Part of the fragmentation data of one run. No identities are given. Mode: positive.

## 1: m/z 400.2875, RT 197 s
# m/z	height
89.060	4
99.984	4
103.072	12
133.082	12
147.103	22
148.097	4
161.117	5
175.136	3
178.115	4
179.123	4
191.126	6
193.049	10
202.143	3
205.140	6
209.146	3
247.151	5
249.167	4
252.207	4
256.185	4
263.181	3
268.191	3
305.206	4
307.212	4
341.233	4
351.422	4
352.355	4
381.246	4
383.180	4
383.264	100
384.248	5
384.276	8
398.271	6
400.289	24

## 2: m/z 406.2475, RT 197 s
# m/z	height
87.046	9
89.060	17
91.062	10
111.044	9
117.090	11
130.084	8
131.068	12
133.066	9
133.086	36
155.100	22
170.213	14
193.051	100
207.016	17
237.079	21
238.084	11
240.134	13
244.080	9
249.108	13
265.203	7
271.159	9
276.183	8
281.096	18
289.072	9
295.161	7
323.968	9
328.214	9
333.666	15
344.193	11
347.207	11
355.097	7
370.088	11
370.245	9
373.200	11
388.167	22
388.240	14
404.272	10

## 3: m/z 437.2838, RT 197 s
# m/z	height
89.057	15
101.053	30
131.069	27
133.084	100
177.104	64
184.109	32
195.123	31
199.016	42
199.108	37
199.125	30
215.009	23
221.044	29
221.136	59
236.125	58
260.861	22
266.101	32
302.191	33
324.214	21
327.165	32
333.092	18
353.213	12
370.131	6
388.409	14
393.693	9
398.248	15

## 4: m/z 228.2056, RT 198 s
# m/z	height
156.140	67
179.071	19
183.099	36
183.153	100
211.101	19
228.205	44

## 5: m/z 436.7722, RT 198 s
# m/z	height
89.061	82
130.083	10
133.083	100
155.098	18
175.096	14
177.111	90
179.130	10
188.838	9
199.123	13
200.132	17
202.112	10
210.117	12
221.136	50
243.147	23
244.137	11
265.157	21
276.160	14
287.182	10
328.222	9
333.085	11
347.099	11
353.216	9
378.887	11
397.231	10
399.239	11
401.182	11
406.247	11
414.032	13
415.248	11
428.279	27
428.763	9

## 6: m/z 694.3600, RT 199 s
# m/z	height
89.051	12
193.055	38
217.100	12
220.150	10
259.115	10
310.778	4
331.219	13
332.185	10
353.189	8
377.130	16
421.181	18
437.137	7
440.242	9
475.153	17
493.093	14
496.271	11
500.275	11
501.250	10
526.308	9
536.090	12
543.169	9
544.219	9
544.282	17
545.289	11
556.215	9
576.029	13
579.277	10
608.810	8
635.327	11
644.113	4
658.050	10
674.392	8
677.297	7
678.320	7
686.447	8
694.355	100

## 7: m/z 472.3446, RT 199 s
# m/z	height
86.067	21
101.064	18
111.034	6
147.096	8
156.108	8
161.117	13
167.043	13
173.125	4
177.116	18
182.084	11
193.051	19
220.934	10
253.899	11
262.162	7
263.190	21
288.063	12
288.935	12
309.711	15
316.047	7
333.975	14
351.221	9
377.159	10
390.710	11
408.245	26
409.282	13
413.961	4
424.831	5
427.298	19
427.375	9
428.298	11
430.210	10
433.991	3
439.281	6
458.107	15
470.337	8
472.347	100

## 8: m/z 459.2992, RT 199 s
# m/z	height
87.043	95
89.059	66
119.057	33
133.087	100
149.022	60
153.061	36
164.922	34
177.121	52
193.050	62
193.115	33
221.138	65
228.110	45
265.170	36
275.046	31
287.151	42
292.931	55
308.320	33
309.190	32
331.061	48
347.066	32
353.188	31
370.120	31
371.219	63
397.982	33
398.244	65
400.257	37
408.145	32
408.748	46
420.961	32
429.130	33
434.203	33
437.268	49
441.271	32
442.300	38
450.800	39
451.243	45

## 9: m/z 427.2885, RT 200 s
# m/z	height
89.060	100
129.092	8
134.092	11
147.102	49
157.044	10
175.099	9
177.112	15
191.107	9
191.130	47
193.054	9
193.134	9
199.121	17
205.138	13
221.110	8
221.143	23
236.150	9
237.084	8
254.165	7
293.199	13
294.931	13
307.211	8
312.231	13
325.214	9
327.227	8
336.982	8
338.232	12
339.974	7
341.235	7
373.151	11
385.932	9
388.245	8
393.936	9
394.242	11
397.249	13
425.251	7
427.289	44

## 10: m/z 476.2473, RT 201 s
# m/z	height
133.084	8
163.073	8
164.926	8
176.870	8
177.112	8
178.115	6
190.847	8
193.054	21
194.056	15
237.077	32
238.101	8
262.096	7
281.097	8
293.172	11
311.249	6
331.830	7
352.115	6
353.209	8
367.944	6
391.216	13
399.236	7
401.817	9
430.237	11
431.191	18
433.267	7
434.088	8
438.260	7
443.205	6
458.200	54
458.472	7
459.206	23
459.293	7
460.275	6
473.244	8
474.658	11
476.249	100

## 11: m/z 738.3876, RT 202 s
# m/z	height
211.133	5
228.115	4
229.154	8
299.212	9
308.216	6
331.153	3
340.988	7
380.113	6
388.130	6
391.199	7
395.018	8
398.170	7
411.162	4
412.904	5
414.873	10
417.001	8
425.151	7
434.947	6
496.285	8
500.237	3
529.955	8
544.266	5
581.082	10
588.992	4
589.270	4
589.310	5
613.155	6
652.200	9
700.245	4
719.157	5
719.422	10
720.395	6
723.246	9
735.364	6
736.364	9
738.391	100

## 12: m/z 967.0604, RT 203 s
# m/z	height
229.929	3
585.199	4
677.977	4
789.983	10
922.004	100
923.003	17

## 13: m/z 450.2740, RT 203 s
# m/z	height
122.059	37
133.085	41
134.088	32
149.014	25
177.110	24
193.051	32
217.093	23
237.077	100
238.083	25
239.121	20
243.149	29
265.139	34
290.914	21
359.145	21
359.199	28
378.940	17
393.184	26
417.244	17
431.186	28
432.187	6
434.289	29
435.238	20
435.280	21
443.279	21
447.790	27
448.260	82
448.669	9
450.270	67

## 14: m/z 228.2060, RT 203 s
# m/z	height
145.932	33
148.076	61
183.146	100
186.954	23

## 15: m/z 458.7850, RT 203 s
# m/z	height
89.041	18
89.057	18
103.038	34
117.057	42
131.107	23
133.090	87
147.102	30
155.001	14
157.083	21
161.082	19
175.107	13
192.147	13
192.868	12
193.050	54
201.055	21
219.167	23
235.123	21
243.147	4
262.074	29
263.145	15
295.211	16
306.147	17
312.058	21
313.022	4
313.201	18
325.129	15
343.196	19
350.168	19
351.203	13
373.717	14
430.189	24
441.263	100
442.284	39
443.277	18

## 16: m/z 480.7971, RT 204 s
# m/z	height
89.058	55
97.064	10
117.086	14
124.080	13
133.085	100
134.088	19
155.100	13
176.090	9
177.114	38
178.115	18
193.047	12
202.117	12
206.141	12
210.113	14
221.133	35
228.120	18
245.190	11
254.140	12
263.110	10
265.161	11
279.122	9
283.175	9
318.214	11
331.203	20
332.120	10
354.212	13
394.163	10
435.239	9
438.069	11
472.275	14
472.792	10
474.294	9
476.301	9
479.220	16
479.256	9
480.800	13

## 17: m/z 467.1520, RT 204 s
# m/z	height
89.057	8
103.039	10
186.148	10
224.167	9
238.164	15
243.117	10
252.188	10
274.195	8
281.171	7
285.156	17
303.154	12
337.097	13
375.070	5
384.808	8
392.133	13
409.147	7
430.227	7
431.154	4
435.282	9
447.267	2
448.033	13
448.247	16
461.265	14
464.259	12
464.295	5
465.259	12
467.153	100

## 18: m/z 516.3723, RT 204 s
# m/z	height
80.945	11
117.090	18
131.070	12
145.088	13
162.102	20
189.115	18
193.047	23
198.063	17
215.121	13
220.128	8
237.076	17
269.015	11
290.199	11
293.193	12
306.806	8
333.088	9
337.216	19
380.734	9
384.148	11
396.257	12
415.172	10
433.106	12
437.959	11
441.157	9
471.314	24
472.220	8
472.307	9
475.223	11
482.292	9
484.245	11
499.310	15
502.226	100
502.283	9
513.120	13
514.311	16
516.372	87

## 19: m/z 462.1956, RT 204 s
# m/z	height
89.060	38
104.957	26
133.084	24
134.089	19
140.071	26
144.064	31
158.096	5
184.973	16
193.046	100
237.072	56
244.088	37
250.107	49
251.051	59
252.153	22
272.145	24
277.081	7
295.066	32
306.929	26
318.126	14
330.026	17
335.176	18
336.672	35
337.190	43
339.850	19
364.044	25
387.200	37
399.156	31
405.197	17
406.171	22
421.009	24
430.236	17
444.237	12
444.261	13
448.262	13
459.676	35

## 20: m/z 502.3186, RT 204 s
# m/z	height
89.057	24
89.069	32
117.055	27
117.090	18
133.089	34
156.077	22
175.091	17
177.112	20
192.943	14
193.048	100
194.056	22
237.077	15
238.079	16
281.164	20
292.151	20
299.950	26
311.199	11
321.954	13
322.931	10
348.195	14
349.199	22
353.217	36
363.699	28
441.271	14
445.124	16
448.711	17
455.258	21
459.108	27
463.160	13
472.284	20
475.234	12
485.217	15
485.285	15
495.331	20
499.208	26
502.323	81

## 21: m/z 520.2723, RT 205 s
# m/z	height
89.062	4
133.086	7
145.123	5
174.060	3
193.051	8
194.052	4
196.080	4
204.973	3
237.077	27
238.080	9
241.142	3
251.038	4
281.103	4
289.095	4
310.072	3
314.115	3
315.992	3
325.137	7
350.161	4
367.999	3
392.742	5
475.225	29
476.220	7
477.269	3
479.977	3
483.074	3
492.271	4
502.228	45
503.235	7
504.205	3
504.247	3
516.772	3
517.388	7
518.152	5
518.375	3
520.277	100

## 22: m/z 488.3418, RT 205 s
# m/z	height
89.055	9
99.081	10
103.077	11
106.070	10
133.083	14
143.104	8
147.104	33
153.050	9
177.116	16
191.124	9
191.140	7
193.051	40
205.140	10
216.925	10
219.158	8
231.854	8
236.107	11
237.075	23
239.154	9
247.176	11
311.203	11
333.232	8
337.222	14
372.211	10
413.186	7
426.730	7
429.117	10
471.317	100
472.317	43
472.789	8
473.319	8
475.238	16
480.791	12
481.291	8
486.328	11
488.337	88

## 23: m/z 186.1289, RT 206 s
# m/z	height
99.065	13
127.093	29
145.103	39
148.975	7
163.115	65
164.109	15
186.128	100

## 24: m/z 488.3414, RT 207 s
# m/z	height
131.071	30
133.087	25
134.093	17
143.109	13
162.117	12
193.052	89
199.125	15
202.047	9
206.117	12
230.065	8
240.909	14
259.094	12
264.186	11
279.101	13
279.132	10
281.104	14
291.099	13
292.114	13
293.198	9
294.197	11
297.191	10
327.196	9
337.232	10
369.255	14
371.231	13
444.156	8
470.285	16
471.321	100
472.314	17
475.152	8
475.254	9
480.334	14
480.802	18
485.311	11
486.317	16
488.341	94

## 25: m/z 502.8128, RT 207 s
# m/z	height
103.039	28
133.086	47
146.100	22
177.111	37
193.051	100
194.056	13
215.116	14
221.142	17
237.075	49
243.154	11
249.171	11
277.130	14
283.176	16
305.112	11
312.178	18
321.093	16
326.021	14
333.654	13
347.159	12
367.045	19
377.095	13
409.247	13
418.116	12
463.253	12
465.127	15
470.974	11
482.094	26
483.317	22
485.288	21
489.202	14
492.285	14
494.304	12
495.307	14
499.788	19
500.253	13
502.814	11

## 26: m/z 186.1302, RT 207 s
# m/z	height
99.063	47
103.055	5
117.975	15
127.089	22
141.000	20
142.974	22
145.102	22
145.928	12
150.956	24
158.117	32
161.970	21
163.116	100
167.105	10
169.179	6

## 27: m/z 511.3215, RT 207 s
# m/z	height
89.061	32
117.097	32
133.087	100
139.095	26
177.111	44
212.154	26
221.141	22
227.125	25
234.118	24
236.124	29
265.181	38
271.083	25
286.187	23
296.034	22
331.693	37
348.202	22
349.031	30
371.429	23
380.120	33
381.172	23
395.150	27
442.257	27
453.183	68
463.254	32
472.285	27
492.293	22
494.804	94
496.142	23
502.823	42
503.318	49
504.322	33
504.792	38
508.278	32
509.221	24
509.271	38
509.325	27

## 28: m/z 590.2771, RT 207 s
# m/z	height
177.128	25
193.053	43
237.077	35
238.077	16
239.084	23
239.148	17
248.155	52
292.182	85
311.080	15
336.194	15
352.135	59
355.039	27
360.145	14
379.048	16
395.874	15
396.169	20
397.179	38
403.187	32
407.122	23
424.107	29
440.189	49
441.204	20
485.214	19
485.288	14
530.273	15
547.258	22
551.089	20
556.352	19
562.295	53
572.270	27
573.229	17
574.279	17
575.089	23
583.866	24
588.294	22
590.283	100

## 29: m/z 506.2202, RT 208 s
# m/z	height
87.040	9
191.096	8
193.051	100
195.063	11
235.113	8
235.943	11
237.075	65
239.158	11
250.103	9
261.113	8
311.075	8
329.072	9
333.062	19
343.044	8
354.206	7
365.424	17
368.040	8
371.179	8
384.199	8
385.090	19
387.096	10
405.209	8
418.248	9
449.270	20
467.096	9
467.123	13
471.182	13
482.226	15
489.186	23
489.260	8
503.197	10
504.047	10
504.144	8
504.203	17
504.269	10
504.335	8

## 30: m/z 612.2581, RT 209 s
# m/z	height
127.073	2
142.121	11
207.097	9
272.154	9
274.993	8
280.949	8
290.068	10
300.159	9
303.137	8
314.152	9
316.150	9
321.138	10
333.076	12
335.054	2
350.185	6
352.161	6
355.926	8
387.038	7
391.011	8
406.980	9
488.321	12
490.238	7
493.970	11
539.198	11
557.157	6
565.954	6
569.370	5
572.269	4
595.288	5
605.850	3
609.343	8
610.327	21
612.267	100

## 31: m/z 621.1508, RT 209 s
# m/z	height
90.060	4
156.018	4
156.076	5
174.116	4
187.009	6
187.097	15
193.055	6
213.116	5
218.019	4
220.140	5
232.128	5
247.937	4
262.159	4
275.150	5
291.967	4
310.240	5
311.080	100
312.079	5
313.087	6
319.184	4
322.128	13
322.178	4
333.061	12
349.962	4
355.045	4
514.984	4
542.266	4
562.303	4
583.335	10
601.359	5
604.307	22
605.299	8
606.276	5
613.990	4
618.370	22
619.361	21

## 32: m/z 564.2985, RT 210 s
# m/z	height
89.060	5
133.086	9
181.088	3
193.049	16
198.036	5
221.136	3
233.064	5
237.075	18
243.119	5
259.116	4
278.092	4
287.158	3
308.121	3
352.032	3
352.194	5
353.244	4
369.150	3
377.074	3
394.138	3
413.067	3
428.723	3
429.073	3
485.769	3
516.221	4
518.260	3
519.235	10
520.230	5
523.794	3
525.300	3
546.254	42
547.249	4
548.256	3
561.351	6
561.397	3
562.432	4
564.301	100

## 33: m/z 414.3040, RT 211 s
# m/z	height
89.064	8
103.087	7
115.069	8
118.041	7
161.096	7
161.118	13
205.013	6
205.066	10
205.139	14
209.084	8
235.183	3
237.176	11
263.184	5
328.898	5
332.221	4
336.209	5
353.215	8
369.679	5
372.185	7
374.194	4
378.094	8
396.324	6
397.285	100
398.223	7
398.281	18
398.384	4
400.216	7
403.692	10
412.184	6
412.251	5

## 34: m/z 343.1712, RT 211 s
# m/z	height
133.089	16
140.073	12
149.023	9
169.089	9
184.040	11
214.156	14
273.146	7
301.053	19
324.217	17
339.849	12
341.157	10
341.254	3
343.173	100

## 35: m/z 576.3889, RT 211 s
# m/z	height
133.086	9
147.101	7
176.146	8
177.112	11
191.137	11
193.048	11
207.166	7
237.073	12
252.131	7
263.162	5
273.173	7
293.194	6
335.114	7
341.025	5
341.219	5
349.176	6
355.000	5
357.199	5
359.130	6
371.127	5
426.213	5
454.250	5
493.070	8
512.370	6
515.744	6
556.641	7
559.369	21
560.273	28
560.359	9
560.399	7
560.832	7
561.279	7
563.284	5
574.187	6
574.380	14
576.397	100

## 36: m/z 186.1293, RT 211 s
# m/z	height
93.037	9
105.960	8
115.062	9
121.077	11
123.118	15
124.033	10
126.092	14
127.092	11
145.104	46
163.093	16
163.117	100
163.904	7
163.967	4
164.117	3
186.132	47

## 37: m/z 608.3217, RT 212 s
# m/z	height
133.088	13
193.050	75
193.075	12
194.054	33
195.054	9
228.108	11
237.080	30
238.070	10
267.173	9
310.183	9
336.204	9
343.086	8
359.113	14
367.078	10
392.205	8
402.012	8
413.162	14
417.715	9
450.910	11
463.249	8
502.235	9
508.942	11
561.894	9
562.272	10
562.326	13
563.274	19
564.299	9
567.767	9
574.301	13
590.270	100
590.355	11
591.277	40
592.267	10
592.387	15
605.893	16
606.357	9

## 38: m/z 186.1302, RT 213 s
# m/z	height
114.971	18
121.068	12
123.010	19
127.091	20
128.093	8
139.110	16
142.091	16
143.955	16
145.101	4
163.115	100
163.937	14
165.115	14
168.100	11
181.122	29
181.137	19
182.130	11
186.128	42

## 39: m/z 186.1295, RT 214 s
# m/z	height
127.094	75
145.105	53
145.912	21
163.118	100
186.133	79

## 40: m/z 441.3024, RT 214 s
# m/z	height
89.055	14
103.075	95
115.076	35
133.081	29
147.101	100
148.102	14
159.098	17
161.121	30
175.128	24
193.047	7
203.164	25
205.138	11
205.154	17
219.212	15
223.144	12
235.120	17
237.114	17
238.175	18
249.170	50
262.096	15
267.185	29
290.174	15
302.138	23
307.205	14
307.229	19
307.938	8
339.234	10
341.064	11
348.061	16
350.188	8
407.067	11
419.689	18
424.703	9
425.378	8
431.245	13
441.307	75

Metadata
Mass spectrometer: maXis
Study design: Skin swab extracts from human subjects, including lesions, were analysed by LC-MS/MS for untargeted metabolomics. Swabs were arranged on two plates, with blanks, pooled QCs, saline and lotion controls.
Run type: blank
Data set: skin swabs
Tags: skin swabs, lesions
Accession: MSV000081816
